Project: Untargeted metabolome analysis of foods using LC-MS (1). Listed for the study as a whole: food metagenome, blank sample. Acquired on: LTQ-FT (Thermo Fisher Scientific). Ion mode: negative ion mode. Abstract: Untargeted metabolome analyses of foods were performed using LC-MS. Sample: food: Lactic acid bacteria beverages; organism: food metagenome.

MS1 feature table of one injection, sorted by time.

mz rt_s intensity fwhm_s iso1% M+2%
304.914 566 4.8e5 17 - -
402.917 575 1.2e5 45 - -
534.873 575 5.4e4 49 - -
532.875 576 2.3e5 45 - -
516.898 576 3.1e4 45 - -
634.838 581 7.3e4 47 34 29
533.876 581 4.9e4 47 - -
662.833 583 1.3e5 45 32 -
404.915 583 3.1e4 45 - -
776.814 583 3.1e4 43 47 47
743.790 584 5.5e4 36 - -
438.865 584 4.6e4 47 - -
548.852 586 8.3e5 47 - -
290.934 586 4.0e4 45 - -
865.759 586 3.7e4 34 - -
1198.646 588 5.5e4 28 - -
794.788 588 4.8e4 41 - -
996.219 588 3.4e4 30 - -
931.739 588 3.0e4 33 - -
792.792 590 1.7e5 41 - -
698.781 590 7.1e4 36 - -
419.895 590 4.3e4 47 38 -
613.832 590 4.0e4 38 - -
1011.696 590 4.0e4 25 - -
613.802 590 3.2e4 13 - -
690.526 590 3.2e4 28 - -
735.801 590 2.9e4 36 - -
418.894 592 5.0e5 49 4 11
288.937 592 3.1e5 47 4 3
1068.686 592 1.1e5 30 39 31
621.820 592 6.0e4 34 24 17
1182.667 592 3.7e4 36 73 -
964.836 592 3.2e4 40 - -
874.249 592 3.1e4 30 78 -
519.214 592 3.1e4 40 - -
962.255 592 3.1e4 40 - -
564.829 594 1.2e6 42 9 3
694.787 594 8.2e5 38 9 3
304.914 594 7.1e5 34 4 -
808.768 594 5.2e5 39 22 15
